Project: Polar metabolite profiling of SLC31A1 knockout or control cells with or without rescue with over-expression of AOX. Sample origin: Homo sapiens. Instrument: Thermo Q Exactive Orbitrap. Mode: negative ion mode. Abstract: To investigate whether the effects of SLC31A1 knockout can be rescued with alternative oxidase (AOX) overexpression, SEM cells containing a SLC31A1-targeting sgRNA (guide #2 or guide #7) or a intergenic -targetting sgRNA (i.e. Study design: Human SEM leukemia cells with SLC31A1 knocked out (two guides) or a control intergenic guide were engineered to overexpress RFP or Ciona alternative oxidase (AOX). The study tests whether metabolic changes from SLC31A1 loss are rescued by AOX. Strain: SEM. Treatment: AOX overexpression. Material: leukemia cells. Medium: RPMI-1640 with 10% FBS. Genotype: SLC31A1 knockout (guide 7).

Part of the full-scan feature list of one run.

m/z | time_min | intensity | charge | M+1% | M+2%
177.979 | 4.21 | 3.4e6 | - | - | -
257.867 | 4.21 | 3.3e6 | - | - | -
202.987 | 4.21 | 2.7e6 | - | - | -
261.974 | 4.24 | 3.3e6 | - | - | -
139.985 | 4.24 | 3.3e6 | - | - | -
153.993 | 4.26 | 1.2e7 | - | - | -
228.979 | 4.26 | 7.9e6 | - | - | -
212.984 | 4.26 | 6.8e6 | - | - | -
395.000 | 4.26 | 4.7e6 | - | - | -
87.997 | 4.26 | 3.4e6 | - | - | -
275.980 | 4.29 | 5.3e7 | - | - | -
231.990 | 4.29 | 2.6e7 | - | - | -
151.981 | 4.29 | 7.1e6 | - | - | -
307.004 | 4.29 | 3.4e6 | - | - | -
258.097 | 4.29 | 3.3e6 | - | - | -
395.186 | 4.29 | 2.1e6 | - | - | -
234.970 | 4.29 | 1.8e6 | - | - | -
286.971 | 4.29 | 1.8e6 | - | - | -
395.051 | 4.31 | 2.1e6 | - | - | -
230.990 | 4.31 | 4.0e7 | - | - | -
304.978 | 4.31 | 7.5e6 | - | - | -
112.987 | 4.31 | 3.4e6 | - | - | -
138.991 | 4.31 | 2.7e6 | - | - | -
394.751 | 4.31 | 2.6e6 | - | - | -
262.984 | 4.31 | 2.5e6 | - | - | -
154.996 | 4.31 | 2.3e6 | - | - | -
194.011 | 4.31 | 1.7e6 | - | - | -
122.991 | 4.34 | 5.5e7 | - | - | -
139.989 | 4.34 | 2.6e7 | - | - | -
230.982 | 4.34 | 8.0e6 | - | - | -
394.987 | 4.34 | 7.1e6 | - | - | -
277.991 | 4.34 | 2.9e6 | - | - | -
257.865 | 4.34 | 2.4e6 | - | - | -
201.002 | 4.34 | 2.0e6 | - | - | -
141.985 | 4.34 | 1.7e6 | - | - | -
232.974 | 4.36 | 1.8e7 | - | - | -
257.993 | 4.36 | 1.4e7 | - | - | -
153.992 | 4.36 | 1.1e7 | - | - | -
205.974 | 4.36 | 2.8e6 | - | - | -
197.977 | 4.36 | 2.7e6 | - | - | -
213.992 | 4.38 | 2.3e7 | - | - | -
257.967 | 4.38 | 1.7e7 | - | - | -
138.988 | 4.38 | 5.1e6 | - | - | -
257.938 | 4.38 | 2.7e6 | - | - | -
353.975 | 4.38 | 2.6e6 | - | - | -
139.023 | 4.38 | 2.5e6 | - | - | -
216.979 | 4.41 | 6.5e6 | - | - | -
394.931 | 4.41 | 5.0e6 | - | - | -
189.992 | 4.41 | 3.3e6 | - | - | -
212.018 | 4.41 | 2.8e6 | - | - | -
200.984 | 4.41 | 1.9e6 | - | - | -
201.021 | 4.43 | 3.5e6 | - | - | -
379.008 | 4.43 | 2.5e6 | - | - | -
197.481 | 4.43 | 2.0e6 | - | - | -
306.957 | 4.45 | 2.4e6 | - | - | -
169.992 | 4.46 | 1.1e8 | - | - | -
154.985 | 4.46 | 1.1e7 | - | - | -
188.984 | 4.46 | 2.1e6 | - | - | -
241.974 | 4.46 | 2.0e6 | - | - | -
168.046 | 4.46 | 1.9e6 | - | - | -
256.974 | 4.48 | 6.4e6 | - | - | -
87.997 | 4.48 | 4.1e6 | - | - | -
215.988 | 4.48 | 2.9e6 | - | - | -
173.007 | 4.48 | 1.9e6 | - | - | -
394.897 | 4.50 | 3.7e6 | - | - | -
110.991 | 4.51 | 3.5e7 | - | - | -
172.023 | 4.51 | 1.0e7 | - | - | -
258.026 | 4.51 | 2.7e6 | - | - | -
175.486 | 4.51 | 2.2e6 | - | - | -
229.016 | 4.51 | 2.0e6 | - | - | -
350.976 | 4.53 | 1.4e8 | - | - | -
153.993 | 4.53 | 1.0e7 | 1 | 20 | -
301.012 | 4.53 | 6.8e6 | 1 | 24 | -
202.987 | 4.53 | 3.1e6 | - | - | -
88.106 | 4.53 | 1.8e6 | - | - | -
260.988 | 4.56 | 2.4e7 | - | - | -
795.941 | 4.56 | 2.2e6 | - | - | -
169.995 | 4.56 | 2.0e6 | - | - | -
245.982 | 4.58 | 8.8e6 | - | - | -
203.995 | 4.58 | 7.8e6 | - | - | -
395.000 | 4.58 | 5.3e6 | - | - | -
94.996 | 4.58 | 5.0e6 | - | - | -
306.967 | 4.58 | 4.2e6 | - | - | -
197.977 | 4.58 | 2.5e6 | - | - | -
184.023 | 4.58 | 2.1e6 | - | - | -
277.991 | 4.60 | 3.5e6 | - | - | -
303.975 | 4.61 | 4.7e7 | - | - | -
260.980 | 4.61 | 3.1e7 | - | - | -
258.000 | 4.61 | 7.6e6 | - | - | -
215.988 | 4.61 | 2.8e6 | - | - | -
176.984 | 4.61 | 2.7e6 | - | - | -
273.977 | 4.63 | 5.5e7 | - | - | -
231.983 | 4.63 | 2.7e7 | 1 | 12 | 54
140.982 | 4.63 | 1.7e7 | - | - | -
124.994 | 4.63 | 1.1e7 | - | - | -
171.015 | 4.63 | 6.4e6 | - | - | -
106.996 | 4.63 | 6.2e6 | - | - | -
162.002 | 4.63 | 6.1e6 | - | - | -
307.004 | 4.63 | 3.8e6 | - | - | -
201.002 | 4.63 | 2.4e6 | - | - | -
257.982 | 4.65 | 2.7e9 | 1 | 14 | 11
138.986 | 4.65 | 3.8e8 | - | - | -
152.989 | 4.65 | 2.1e8 | 1 | 5 | -
197.987 | 4.65 | 1.3e8 | - | - | -
200.018 | 4.65 | 2.3e7 | - | - | -
199.010 | 4.65 | 1.8e7 | 1 | 11 | -
395.036 | 4.67 | 3.9e6 | - | - | -
138.020 | 4.68 | 3.0e7 | - | - | -
123.999 | 4.68 | 8.4e6 | - | - | -
244.974 | 4.68 | 7.6e6 | - | - | -
257.995 | 4.70 | 1.7e7 | - | - | -
217.987 | 4.70 | 7.4e6 | - | - | -
277.975 | 4.70 | 5.5e6 | - | - | -
214.987 | 4.70 | 4.9e6 | - | - | -
228.008 | 4.70 | 2.4e6 | - | - | -
178.988 | 4.70 | 2.3e6 | - | - | -
310.978 | 4.70 | 1.9e6 | - | - | -
228.997 | 4.70 | 1.7e6 | - | - | -
153.993 | 4.73 | 1.0e7 | - | - | -
275.973 | 4.73 | 5.8e6 | - | - | -
87.997 | 4.73 | 4.4e6 | - | - | -
795.941 | 4.73 | 3.4e6 | - | - | -
175.486 | 4.73 | 3.2e6 | - | - | -
189.979 | 4.73 | 2.4e6 | - | - | -
173.007 | 4.73 | 2.1e6 | - | - | -
140.990 | 4.73 | 2.1e6 | - | - | -
395.914 | 4.75 | 1.8e6 | - | - | -
196.979 | 4.75 | 2.1e7 | - | - | -
171.988 | 4.75 | 6.6e6 | - | - | -
106.996 | 4.75 | 5.1e6 | - | - | -
94.996 | 4.75 | 4.8e6 | - | - | -
229.959 | 4.75 | 4.7e6 | - | - | -
394.882 | 4.77 | 2.6e6 | - | - | -
257.937 | 4.77 | 2.3e6 | - | - | -
122.991 | 4.78 | 5.6e7 | - | - | -
154.996 | 4.78 | 4.5e6 | - | - | -
197.481 | 4.78 | 2.3e6 | - | - | -
215.988 | 4.78 | 2.2e6 | - | - | -
124.987 | 4.80 | 3.5e6 | - | - | -
138.991 | 4.80 | 2.4e6 | - | - | -
243.989 | 4.80 | 1.6e6 | - | - | -
395.020 | 4.82 | 1.2e7 | - | - | -
394.924 | 4.82 | 1.1e7 | - | - | -
257.959 | 4.82 | 1.0e7 | - | - | -
257.945 | 4.82 | 4.2e6 | - | - | -
262.984 | 4.82 | 3.4e6 | - | - | -
261.213 | 4.82 | 3.1e6 | - | - | -
307.023 | 4.82 | 2.8e6 | - | - | -
352.971 | 4.83 | 1.3e7 | - | - | -
257.874 | 4.83 | 6.4e6 | - | - | -
242.982 | 4.85 | 1.8e7 | - | - | -
258.010 | 4.85 | 1.0e7 | - | - | -
261.980 | 4.85 | 2.3e7 | - | - | -
112.987 | 4.85 | 2.1e6 | - | - | -
234.985 | 4.85 | 1.8e6 | - | - | -
427.942 | 4.87 | 1.8e6 | - | - | -
201.992 | 4.88 | 7.8e6 | - | - | -
106.996 | 4.88 | 5.8e6 | - | - | -
87.997 | 4.88 | 4.5e6 | - | - | -
123.994 | 4.88 | 4.2e6 | - | - | -
123.986 | 4.88 | 3.3e6 | - | - | -
234.970 | 4.88 | 2.3e6 | - | - | -
175.982 | 4.88 | 2.1e6 | - | - | -
229.987 | 4.90 | 3.1e8 | - | - | -
257.967 | 4.90 | 1.8e7 | - | - | -
138.989 | 4.90 | 6.0e6 | - | - | -
261.974 | 4.90 | 4.7e6 | - | - | -
88.107 | 4.90 | 2.3e6 | - | - | -
258.010 | 4.92 | 9.0e6 | - | - | -
306.957 | 4.92 | 2.5e6 | - | - | -
790.943 | 4.93 | 3.7e8 | 1 | 36 | 23
308.981 | 4.93 | 5.2e7 | - | - | -
87.885 | 4.93 | 1.8e7 | - | - | -
151.981 | 4.93 | 8.9e6 | - | - | -
308.991 | 4.93 | 7.7e6 | - | - | -
204.979 | 4.93 | 5.7e6 | - | - | -
87.884 | 4.93 | 5.2e6 | - | - | -
258.026 | 4.93 | 2.8e6 | - | - | -
257.937 | 4.93 | 2.6e6 | - | - | -
278.984 | 4.94 | 3.8e6 | - | - | -
122.991 | 4.95 | 5.9e7 | - | - | -
351.979 | 4.95 | 2.1e7 | - | - | -
98.743 | 4.95 | 4.8e6 | - | - | -
214.995 | 4.95 | 4.0e6 | - | - | -
164.018 | 4.95 | 3.6e6 | - | - | -
176.984 | 4.95 | 1.8e6 | - | - | -
395.050 | 4.97 | 2.7e6 | - | - | -
260.993 | 4.97 | 3.4e7 | 1 | 16 | 11
155.000 | 4.97 | 2.6e7 | - | - | -
258.004 | 4.97 | 7.4e6 | - | - | -
215.995 | 4.97 | 6.0e6 | - | - | -
305.970 | 4.97 | 5.2e6 | - | - | -
277.995 | 4.97 | 5.2e6 | - | - | -
201.002 | 4.97 | 2.3e6 | - | - | -
243.985 | 4.97 | 2.3e6 | - | - | -
235.978 | 4.97 | 2.2e6 | - | - | -
307.015 | 4.99 | 2.5e6 | - | - | -
394.945 | 5.00 | 1.7e7 | - | - | -
198.990 | 5.00 | 1.0e7 | - | - | -
226.009 | 5.00 | 6.3e6 | - | - | -
